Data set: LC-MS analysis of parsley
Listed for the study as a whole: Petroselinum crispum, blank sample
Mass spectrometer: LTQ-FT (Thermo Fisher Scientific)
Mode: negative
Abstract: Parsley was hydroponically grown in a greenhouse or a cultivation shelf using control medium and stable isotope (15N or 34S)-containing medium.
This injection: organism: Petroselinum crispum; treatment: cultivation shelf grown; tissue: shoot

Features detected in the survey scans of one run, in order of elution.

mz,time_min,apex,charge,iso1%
901.206,45.93,2.8e4,1,39
549.219,45.93,2.2e4,-,-
367.104,45.97,2.7e4,-,-
591.266,46.00,7.7e4,1,29
899.284,46.00,6.6e4,1,38
767.371,46.00,5.0e4,-,-
781.183,46.00,3.9e4,1,39
860.220,46.00,3.7e4,2,83
803.262,46.00,3.4e4,-,-
181.071,46.00,2.3e4,-,-
511.240,46.03,2.8e4,-,-
543.172,46.06,8.4e4,1,31
1021.284,46.06,8.0e4,1,45
881.236,46.06,5.9e4,1,44
691.262,46.06,5.7e4,1,32
1157.804,46.06,2.2e4,-,-
593.209,46.10,2.9e4,1,32
1287.439,46.10,2.6e4,1,74
1137.334,46.10,2.3e4,1,71
727.172,46.14,5.7e4,1,37
1005.253,46.14,3.3e4,1,35
614.169,46.14,2.9e4,-,-
690.940,46.14,2.8e4,-,-
641.162,46.17,9.7e4,-,-
371.135,46.17,2.3e4,-,-
1223.288,46.17,2.3e4,-,-
697.365,46.21,6.3e4,1,29
1095.322,46.21,4.5e4,1,50
933.268,46.24,5.4e4,1,45
465.198,46.28,5.8e4,-,-
605.188,46.28,2.9e4,-,-
325.129,46.28,2.6e4,-,-
455.213,46.31,4.5e4,1,23
453.198,46.31,2.6e4,-,-
409.208,46.31,2.2e4,-,-
901.206,46.34,4.3e4,1,46
695.349,46.34,4.0e4,1,33
325.039,46.38,5.9e4,1,12
417.177,46.38,5.0e4,1,18
695.146,46.38,3.8e4,1,34
181.072,46.38,2.7e4,-,-
621.146,46.38,2.6e4,1,24
1259.296,46.41,4.8e4,1,70
1083.358,46.41,4.6e4,-,-
811.194,46.41,3.5e4,1,31
415.161,46.41,2.6e4,-,-
979.274,46.45,4.5e4,1,64
552.775,46.45,2.5e4,-,-
509.224,46.45,2.3e4,-,-
919.198,46.48,9.8e4,1,47
1289.308,46.48,2.9e4,1,37
614.189,46.52,3.9e4,-,-
690.960,46.52,3.7e4,-,-
1225.287,46.52,2.3e4,-,-
841.408,46.56,5.2e4,1,39
1250.306,46.59,4.2e4,1,43
1484.394,46.59,2.9e4,2,177
479.214,46.63,5.6e4,1,18
1011.337,46.63,3.8e4,-,-
949.263,46.63,3.3e4,-,-
614.173,46.63,3.2e4,-,-
690.949,46.63,3.0e4,-,-
1067.365,46.63,2.9e4,1,62
552.757,46.63,2.4e4,-,-
1073.375,46.67,4.5e4,1,47
1223.288,46.67,4.3e4,1,66
455.213,46.67,3.7e4,-,-
629.128,46.67,3.7e4,-,-
1207.375,46.67,3.3e4,1,54
475.218,46.67,2.2e4,-,-
419.192,46.71,9.2e4,1,24
911.415,46.71,5.3e4,1,40
987.337,46.71,3.9e4,1,41
1051.369,46.71,3.7e4,1,28
835.361,46.71,3.0e4,-,-
985.321,46.71,2.9e4,1,37
633.183,46.71,2.8e4,1,30
899.413,46.71,2.6e4,1,39
567.339,46.71,2.6e4,-,-
1085.374,46.74,9.6e4,1,64
1061.375,46.74,3.5e4,1,65
596.170,46.74,2.8e4,-,-
690.936,46.74,2.5e4,-,-
837.378,46.74,2.3e4,1,42
1095.395,46.74,2.2e4,1,71
1083.358,46.78,4.5e4,1,53
1012.341,46.78,2.5e4,-,-
887.414,46.78,2.1e4,-,-
1127.255,46.81,8.5e4,1,55
519.209,46.81,6.0e4,-,-
855.387,46.81,4.7e4,1,59
571.261,46.81,3.7e4,1,36
533.094,46.84,1.2e5,1,32
489.104,46.84,4.3e4,1,22
801.413,46.87,3.7e4,1,38
791.277,46.87,3.1e4,1,45
564.144,46.87,2.6e4,-,-
1139.349,46.90,2.2e4,-,-
1067.327,46.93,3.3e4,1,60
613.271,46.93,2.7e4,1,25
573.183,46.96,5.4e4,-,-
1213.291,46.96,4.0e4,1,52
735.214,46.96,3.2e4,-,-
677.266,46.96,3.1e4,-,-
475.125,46.96,2.4e4,1,32
607.334,46.96,2.3e4,1,26
1299.292,46.98,9.8e4,1,70
593.282,46.98,7.2e4,1,35
610.150,46.98,5.3e4,-,-
599.256,46.98,2.5e4,1,34
591.266,47.02,1.2e5,1,29
589.250,47.02,3.0e4,1,33
885.231,47.02,2.3e4,1,59
545.130,47.02,2.2e4,1,30
1099.223,47.05,4.1e4,1,52
844.427,47.08,3.4e4,1,25
557.188,47.08,2.4e4,-,-
577.287,47.11,1.1e5,1,30
593.224,47.11,2.7e4,-,-
679.355,47.14,3.3e4,1,40
497.166,47.14,3.3e4,1,37
477.104,47.14,3.0e4,-,-
563.141,47.20,9.6e4,-,-
373.140,47.20,3.6e4,-,-
865.241,47.20,3.0e4,1,56
633.183,47.23,4.8e4,1,31
569.354,47.23,4.6e4,1,30
789.309,47.23,3.7e4,1,33
979.310,47.23,3.4e4,1,50
1103.289,47.23,3.3e4,1,54
665.135,47.23,3.3e4,1,26
1009.320,47.23,2.6e4,-,-
695.146,47.23,2.4e4,1,35
415.161,47.27,1.2e5,1,17
371.171,47.27,8.6e4,1,18
181.071,47.27,3.3e4,-,-
547.113,47.27,3.1e4,1,27
549.183,47.27,2.8e4,-,-
571.261,47.30,8.0e4,1,23
721.125,47.30,5.1e4,1,35
597.240,47.30,2.4e4,1,36
847.267,47.33,1.2e5,1,38
929.424,47.33,6.1e4,1,48
861.376,47.33,5.8e4,1,48
821.251,47.33,4.1e4,1,39
551.271,47.33,3.9e4,1,28
863.204,47.38,8.3e4,1,46
669.240,47.38,3.5e4,1,29
523.182,47.38,2.8e4,-,-
853.372,47.41,4.7e4,1,48
445.208,47.41,3.0e4,-,-
559.167,47.44,4.7e4,1,27
614.193,47.44,2.7e4,-,-
690.965,47.44,2.5e4,-,-
1081.248,47.47,8.6e4,1,54
519.208,47.47,5.5e4,1,27
889.430,47.50,3.7e4,-,-
465.198,47.50,3.5e4,-,-
927.409,47.50,3.1e4,1,42
885.401,47.50,2.7e4,-,-
1031.364,47.53,7.2e4,1,60
1095.358,47.53,3.6e4,1,77
530.209,47.53,3.3e4,-,-
881.368,47.53,2.8e4,1,56
898.365,47.53,2.7e4,1,56
649.292,47.56,6.2e4,1,40
601.235,47.56,5.0e4,1,34
941.425,47.56,4.0e4,-,-
575.199,47.56,3.5e4,-,-
933.420,47.56,3.4e4,1,52
181.072,47.56,2.5e4,-,-
865.196,47.56,2.3e4,-,-
467.206,47.59,7.9e4,-,-
1013.410,47.59,7.7e4,1,63
918.326,47.59,6.8e4,1,40
467.203,47.59,4.8e4,-,-
1213.292,47.59,4.0e4,1,84
1041.407,47.59,2.9e4,-,-
877.430,47.59,2.7e4,-,-
1043.422,47.59,2.6e4,-,-
467.223,47.59,2.2e4,-,-
993.478,47.63,7.6e4,1,40
591.193,47.63,6.0e4,1,20
552.755,47.63,5.7e4,-,-
815.356,47.63,5.6e4,1,36
1195.339,47.63,5.5e4,1,78
1327.432,47.63,5.1e4,1,86
911.415,47.63,4.9e4,1,44
1175.406,47.63,4.3e4,-,-
841.409,47.63,3.3e4,-,-
887.415,47.63,3.3e4,-,-
876.352,47.63,3.2e4,-,-
936.407,47.63,3.0e4,-,-
969.419,47.63,2.8e4,-,-
1443.946,47.63,2.3e4,-,-
1117.317,47.66,4.6e4,1,43
1442.436,47.66,2.7e4,-,-
939.373,47.66,2.7e4,-,-
649.118,47.69,4.8e4,-,-
615.193,47.69,3.1e4,-,-
573.183,47.69,2.6e4,-,-
777.225,47.72,1.2e5,1,39
1301.799,47.72,7.2e4,-,-
1105.496,47.72,4.5e4,-,-
1100.254,47.72,4.2e4,1,71
1093.342,47.72,3.3e4,1,79
921.254,47.72,2.9e4,-,-
960.969,47.72,2.6e4,-,-
997.284,47.75,7.0e4,1,54
129.830,47.75,2.9e4,-,-
1299.703,47.75,2.7e4,-,-
1300.738,47.75,2.6e4,-,-
460.634,47.75,2.3e4,-,-
1069.344,47.75,2.3e4,-,-
251.256,47.75,2.2e4,-,-
1121.300,47.78,5.7e4,1,42
552.738,47.78,4.7e4,-,-
690.919,47.78,4.6e4,-,-
614.154,47.78,4.5e4,-,-
649.109,47.78,4.2e4,-,-
649.100,47.78,2.5e4,-,-
784.166,47.78,2.3e4,-,-
750.996,47.78,2.2e4,-,-
750.211,47.82,9.5e4,-,-
747.094,47.82,7.5e4,-,-
748.650,47.82,7.0e4,-,-
673.226,47.82,6.6e4,-,-
1122.375,47.82,6.2e4,-,-
1105.470,47.82,5.1e4,-,-
751.780,47.82,4.0e4,-,-
564.724,47.82,4.0e4,-,-
1043.324,47.82,3.9e4,-,-
1059.357,47.82,2.9e4,-,-
448.261,47.82,2.5e4,-,-
520.970,47.82,2.3e4,-,-
290.927,47.82,2.2e4,-,-
562.956,47.85,1.1e5,-,-
677.028,47.85,8.1e4,-,-
561.199,47.85,7.9e4,-,-
675.756,47.85,6.7e4,-,-
563.839,47.85,6.1e4,-,-
847.077,47.85,6.0e4,-,-
839.171,47.85,5.1e4,-,-
482.104,47.85,4.6e4,-,-
559.453,47.85,4.3e4,-,-
480.493,47.85,4.0e4,-,-
502.500,47.85,3.6e4,-,-
450.508,47.85,3.5e4,-,-
561.637,47.85,3.5e4,-,-
1107.686,47.85,3.3e4,-,-
345.468,47.85,3.3e4,-,-
520.342,47.85,3.2e4,-,-
345.473,47.85,2.8e4,-,-
516.728,47.85,2.6e4,-,-
977.222,47.85,2.4e4,-,-
564.281,47.85,2.2e4,-,-
843.105,47.89,1.2e5,-,-
614.745,47.89,1.1e5,-,-
517.720,47.89,1.1e5,-,-
612.651,47.89,1.0e5,-,-
519.215,47.89,9.2e4,1,37
562.076,47.89,8.3e4,-,-
649.119,47.89,8.1e4,-,-
481.136,47.89,7.8e4,-,-
518.840,47.89,6.5e4,-,-
610.570,47.89,6.1e4,-,-
518.466,47.89,5.7e4,-,-
789.648,47.89,5.6e4,-,-
846.081,47.89,5.2e4,-,-
483.075,47.89,5.0e4,-,-
483.725,47.89,4.8e4,-,-
520.719,47.89,4.4e4,-,-
1354.023,47.89,4.3e4,-,-
517.347,47.89,3.8e4,2,53
482.427,47.89,3.8e4,-,-
502.507,47.89,3.6e4,-,-
368.507,47.89,3.3e4,-,-
516.233,47.89,3.2e4,-,-
481.781,47.89,3.0e4,-,-
844.095,47.89,2.6e4,-,-
480.922,47.89,2.5e4,-,-
520.091,47.89,2.5e4,-,-
517.596,47.89,2.5e4,-,-
559.889,47.89,2.2e4,-,-
516.976,47.92,9.4e4,-,-
967.432,47.92,9.4e4,-,-
690.941,47.92,8.3e4,-,-
1124.128,47.92,8.1e4,-,-
614.173,47.92,8.1e4,-,-
560.325,47.92,8.0e4,-,-
1120.626,47.92,7.8e4,-,-
1127.654,47.92,7.1e4,-,-
1125.888,47.92,5.7e4,-,-
368.510,47.92,4.6e4,-,-
615.797,47.92,3.9e4,-,-
345.477,47.92,3.7e4,-,-
562.516,47.92,3.5e4,-,-
518.093,47.92,3.3e4,-,-
1129.426,47.92,3.2e4,-,-
325.155,47.92,3.1e4,-,-
1118.882,47.92,2.9e4,-,-
745.545,47.92,2.7e4,-,-
1255.299,47.92,2.3e4,-,-
964.837,47.95,1.1e5,-,-
962.255,47.95,1.0e5,-,-
959.688,47.95,8.6e4,-,-
966.134,47.95,4.4e4,-,-
479.853,47.95,4.2e4,-,-
671.967,47.95,4.0e4,-,-
560.761,47.95,3.7e4,-,-
611.609,47.95,3.2e4,-,-
957.130,47.95,3.2e4,-,-
608.159,47.95,2.9e4,-,-
480.173,47.95,2.9e4,-,-
1299.371,47.95,2.2e4,1,78
527.075,47.95,2.2e4,-,-
1033.284,47.98,9.6e4,1,49
614.193,47.98,7.1e4,-,-
674.488,47.98,4.7e4,-,-
1348.941,47.98,4.4e4,-,-
1343.901,47.98,4.1e4,-,-
519.590,47.98,3.9e4,-,-
451.073,47.98,2.2e4,-,-
1299.961,48.02,7.3e4,1,21
690.966,48.02,6.8e4,-,-
845.086,48.02,4.6e4,-,-
789.673,48.02,4.5e4,-,-
613.696,48.02,4.4e4,-,-
614.207,48.02,3.9e4,-,-
649.164,48.02,3.5e4,-,-
325.167,48.02,2.7e4,-,-
425.214,48.02,2.3e4,-,-
841.133,48.05,4.0e4,-,-
749.429,48.05,2.4e4,-,-
976.723,48.08,6.5e4,-,-
840.151,48.08,2.9e4,-,-
325.160,48.08,2.2e4,-,-
614.183,48.12,7.0e4,-,-
690.956,48.12,6.8e4,-,-
552.766,48.12,5.1e4,-,-
1299.626,48.12,5.0e4,-,-
539.214,48.12,4.6e4,-,-
502.518,48.12,3.0e4,-,-
613.271,48.12,2.5e4,-,-
460.642,48.12,2.2e4,-,-
649.158,48.15,7.2e4,-,-
1105.523,48.15,4.5e4,-,-
605.139,48.15,4.0e4,1,51
480.815,48.15,3.2e4,-,-
605.132,48.15,2.6e4,-,-
974.179,48.19,4.5e4,2,98
567.339,48.19,3.0e4,-,-
650.121,48.19,2.2e4,-,-
491.213,48.22,9.7e4,-,-
1141.365,48.22,7.8e4,1,47
712.137,48.22,6.1e4,1,30
1107.357,48.22,6.0e4,1,35
552.774,48.22,5.9e4,-,-
831.220,48.22,5.3e4,1,49
345.484,48.22,3.5e4,-,-
368.519,48.22,3.3e4,-,-
325.163,48.22,3.0e4,-,-
394.842,48.22,2.7e4,-,-
290.936,48.22,2.3e4,-,-
783.163,48.26,6.5e4,-,-
129.830,48.26,3.4e4,-,-
720.186,48.26,3.0e4,-,-
533.094,48.26,2.9e4,-,-
613.250,48.26,2.9e4,-,-
649.170,48.26,2.7e4,-,-
417.177,48.29,5.2e4,-,-
857.226,48.29,4.0e4,2,77
502.525,48.29,3.4e4,-,-
1182.805,48.29,2.6e4,-,-
614.212,48.32,4.9e4,-,-
831.330,48.32,3.4e4,-,-
415.161,48.32,3.1e4,-,-
639.229,48.32,2.4e4,-,-
719.183,48.35,7.5e4,-,-
989.691,48.35,2.5e4,-,-
1059.359,48.35,2.4e4,-,-
939.269,48.35,2.4e4,-,-
1105.343,48.41,5.3e4,-,-
1246.365,48.41,4.3e4,1,54
614.202,48.44,5.8e4,-,-
1329.238,48.44,4.3e4,-,-
368.523,48.44,2.8e4,-,-
1029.311,48.44,2.5e4,-,-
345.491,48.44,2.5e4,-,-
813.173,48.47,5.9e4,-,-
742.147,48.47,3.8e4,-,-
631.224,48.47,3.6e4,-,-
1089.369,48.47,2.9e4,-,-
1111.260,48.47,2.7e4,1,65
1123.353,48.47,2.7e4,1,79
682.160,48.51,8.7e4,-,-
679.127,48.51,4.3e4,-,-
551.199,48.51,3.6e4,1,40
1106.346,48.51,3.3e4,-,-
455.213,48.51,2.6e4,-,-
